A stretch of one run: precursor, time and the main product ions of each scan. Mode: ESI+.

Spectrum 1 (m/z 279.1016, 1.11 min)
msms <- data.frame(mass = c(56.050, 57.070, 61.011, 74.060, 84.044, 102.055, 104.053, 121.028, 130.050, 148.060, 149.023, 173.051, 201.046, 219.057, 231.097),
  rel = c(63, 4, 34, 3, 12, 5, 100, 3, 7, 27, 77, 4, 15, 26, 6))

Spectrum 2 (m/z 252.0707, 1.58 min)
msms <- data.frame(mass = c(80.945, 98.956, 116.966, 126.950, 139.917, 144.961, 182.200, 187.008, 195.935, 229.055),
  rel = c(13, 6, 47, 8, 3, 100, 3, 32, 3, 19))

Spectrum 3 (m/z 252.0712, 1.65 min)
msms <- data.frame(mass = c(72.045, 80.945, 98.956, 104.107, 116.966, 126.951, 144.961, 187.008, 229.055),
  rel = c(4, 9, 10, 4, 54, 7, 100, 30, 21))

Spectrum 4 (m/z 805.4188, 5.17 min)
msms <- data.frame(mass = c(107.049, 120.081, 124.076, 136.076, 138.091, 164.071, 180.102, 258.113, 271.145, 272.128, 285.160, 303.171, 330.158, 343.165, 344.173, 437.208, 468.250, 591.320, 593.336, 668.333, 699.376, 805.415),
  rel = c(5, 4, 14, 7, 9, 15, 100, 8, 5, 41, 9, 33, 7, 57, 18, 5, 13, 9, 10, 22, 13, 5))

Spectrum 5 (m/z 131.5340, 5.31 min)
msms <- data.frame(mass = c(69.070, 86.097, 88.004, 97.010, 103.054, 115.964, 116.972),
  rel = c(4, 100, 48, 25, 3, 9, 3))

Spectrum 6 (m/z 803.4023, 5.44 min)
msms <- data.frame(mass = c(102.921, 132.020, 136.076, 138.092, 164.071, 180.102, 269.306, 272.127, 283.145, 285.161, 301.154, 303.170, 338.208, 343.165, 344.173, 407.195, 409.213, 466.233, 589.302, 591.317, 803.400),
  rel = c(3, 3, 12, 5, 17, 43, 3, 4, 6, 5, 10, 11, 3, 100, 11, 4, 5, 5, 38, 9, 8))

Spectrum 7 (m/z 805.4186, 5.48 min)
msms <- data.frame(mass = c(124.076, 136.076, 138.091, 164.070, 180.102, 271.144, 272.128, 283.144, 284.130, 285.161, 303.171, 343.165, 344.172, 409.212, 468.249, 574.289, 591.318, 593.333, 668.331, 699.375, 743.581, 805.427),
  rel = c(8, 9, 3, 16, 59, 3, 10, 3, 6, 6, 24, 100, 13, 5, 9, 4, 38, 11, 7, 7, 3, 11))

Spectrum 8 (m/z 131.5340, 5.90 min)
msms <- data.frame(mass = c(69.070, 78.999, 86.097, 88.004, 89.116, 97.010, 106.015, 115.964, 116.972),
  rel = c(4, 4, 100, 68, 3, 36, 2, 12, 4))

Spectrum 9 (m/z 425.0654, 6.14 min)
msms <- data.frame(mass = c(57.935, 81.070, 180.102, 256.073, 313.000, 315.017, 331.010, 333.027, 361.023, 379.033, 384.038, 402.049),
  rel = c(5, 9, 8, 49, 18, 63, 13, 89, 18, 80, 68, 100))

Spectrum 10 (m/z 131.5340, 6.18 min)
msms <- data.frame(mass = c(69.070, 78.999, 86.097, 88.004, 97.010, 100.015, 106.015, 115.965, 116.972),
  rel = c(3, 5, 99, 100, 50, 3, 3, 18, 5))

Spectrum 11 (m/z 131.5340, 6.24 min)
msms <- data.frame(mass = c(69.070, 78.999, 86.097, 87.004, 88.004, 89.116, 97.010, 100.014, 115.964, 116.972),
  rel = c(4, 6, 99, 4, 100, 2, 48, 2, 16, 6))

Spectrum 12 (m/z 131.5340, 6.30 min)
msms <- data.frame(mass = c(69.070, 78.999, 86.097, 87.004, 88.004, 89.116, 97.010, 106.015, 115.964, 116.972),
  rel = c(5, 7, 100, 3, 95, 3, 54, 3, 17, 6))

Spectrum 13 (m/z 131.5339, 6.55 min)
msms <- data.frame(mass = c(69.070, 78.999, 86.097, 88.004, 97.010, 106.015, 115.964, 116.972),
  rel = c(5, 4, 99, 100, 53, 3, 18, 4))

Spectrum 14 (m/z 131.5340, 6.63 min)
msms <- data.frame(mass = c(69.070, 78.999, 86.097, 88.004, 97.010, 106.015, 115.964, 116.972),
  rel = c(4, 5, 100, 93, 51, 2, 19, 4))

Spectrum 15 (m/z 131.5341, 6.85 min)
msms <- data.frame(mass = c(69.070, 72.081, 78.999, 86.097, 87.004, 88.004, 97.010, 106.015, 115.964, 116.972),
  rel = c(5, 2, 6, 70, 2, 100, 57, 3, 15, 5))

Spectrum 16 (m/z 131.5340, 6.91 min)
msms <- data.frame(mass = c(69.070, 72.081, 78.999, 86.060, 86.097, 88.004, 89.116, 97.010, 115.964, 116.972),
  rel = c(5, 2, 6, 2, 99, 100, 3, 53, 15, 5))

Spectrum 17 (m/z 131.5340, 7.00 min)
msms <- data.frame(mass = c(69.070, 72.081, 78.999, 86.097, 88.004, 97.010, 100.014, 106.015, 115.964, 116.972),
  rel = c(4, 2, 6, 75, 100, 53, 2, 3, 19, 7))

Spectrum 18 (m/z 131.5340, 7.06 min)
msms <- data.frame(mass = c(69.070, 78.999, 86.097, 88.004, 89.116, 97.010, 100.014, 115.964, 116.972),
  rel = c(4, 9, 75, 100, 2, 53, 2, 15, 7))

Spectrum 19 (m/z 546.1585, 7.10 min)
msms <- data.frame(mass = c(83.882, 130.169, 396.127, 397.132, 413.304, 471.957, 488.148, 489.160, 490.167, 499.145, 500.144, 501.156, 515.140, 517.156, 518.164, 546.157),
  rel = c(3, 3, 6, 6, 4, 4, 9, 8, 7, 5, 4, 6, 3, 19, 11, 100))

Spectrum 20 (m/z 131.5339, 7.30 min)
msms <- data.frame(mass = c(69.070, 78.999, 86.097, 87.004, 88.004, 89.116, 97.010, 115.964, 116.972),
  rel = c(3, 9, 67, 4, 100, 2, 46, 13, 6))

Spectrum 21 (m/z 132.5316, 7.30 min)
msms <- data.frame(mass = c(69.070, 75.042, 79.997, 86.097, 87.100, 88.004, 88.022, 89.002, 97.010, 98.007, 101.012, 115.964, 117.960, 118.968),
  rel = c(3, 2, 5, 100, 5, 13, 11, 61, 6, 29, 3, 3, 12, 5))

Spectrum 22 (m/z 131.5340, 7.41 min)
msms <- data.frame(mass = c(69.070, 78.999, 86.097, 87.004, 88.004, 89.116, 97.010, 100.014, 106.015, 115.964, 116.972),
  rel = c(4, 6, 74, 5, 100, 2, 52, 2, 2, 17, 6))

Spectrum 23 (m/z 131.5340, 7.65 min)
msms <- data.frame(mass = c(69.070, 72.081, 78.999, 86.097, 87.004, 88.004, 89.116, 97.010, 106.015, 111.020, 115.964, 116.972),
  rel = c(4, 2, 7, 73, 3, 100, 3, 51, 2, 2, 15, 6))

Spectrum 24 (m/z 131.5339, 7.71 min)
msms <- data.frame(mass = c(69.070, 78.999, 86.097, 87.004, 88.004, 97.010, 106.015, 115.964, 116.972),
  rel = c(3, 6, 64, 5, 100, 52, 3, 16, 5))

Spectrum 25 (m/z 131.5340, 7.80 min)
msms <- data.frame(mass = c(69.070, 72.081, 78.999, 86.097, 87.004, 88.004, 89.002, 89.116, 97.010, 106.015, 115.964, 116.972),
  rel = c(4, 2, 8, 89, 6, 100, 2, 2, 49, 3, 14, 6))

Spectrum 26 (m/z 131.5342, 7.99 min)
msms <- data.frame(mass = c(69.070, 72.081, 78.999, 86.097, 87.004, 88.004, 89.116, 97.010, 106.015, 115.965, 116.972),
  rel = c(3, 3, 2, 84, 5, 100, 2, 50, 3, 15, 5))

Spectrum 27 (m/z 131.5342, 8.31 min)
msms <- data.frame(mass = c(62.929, 69.070, 72.081, 77.999, 78.999, 86.097, 87.004, 87.044, 88.005, 88.112, 89.116, 97.010, 106.015, 115.964, 116.972, 121.967),
  rel = c(4, 2, 2, 3, 6, 100, 3, 2, 82, 2, 6, 41, 3, 11, 4, 2))

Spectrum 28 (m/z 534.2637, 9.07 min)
msms <- data.frame(mass = c(177.055, 231.231, 397.414, 403.193, 418.212, 432.930, 433.240, 447.218, 461.235, 467.326, 519.237, 534.263),
  rel = c(16, 6, 6, 17, 9, 7, 51, 11, 51, 7, 7, 100))

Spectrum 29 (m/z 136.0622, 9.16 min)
msms <- data.frame(mass = c(91.054, 136.062),
  rel = c(37, 100))

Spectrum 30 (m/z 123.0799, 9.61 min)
msms <- data.frame(mass = c(69.029, 82.053, 83.061, 123.081),
  rel = c(3, 14, 4, 100))

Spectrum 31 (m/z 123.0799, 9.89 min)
msms <- data.frame(mass = c(82.053, 83.061, 85.990, 96.069, 96.963, 123.081),
  rel = c(38, 3, 3, 3, 3, 100))

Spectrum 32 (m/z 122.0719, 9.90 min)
msms <- data.frame(mass = c(54.034, 56.050, 81.045, 95.061, 104.071, 105.071, 122.072),
  rel = c(16, 13, 31, 9, 13, 9, 100))

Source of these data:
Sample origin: Mus musculus
Instrument: Q Exactive
Project: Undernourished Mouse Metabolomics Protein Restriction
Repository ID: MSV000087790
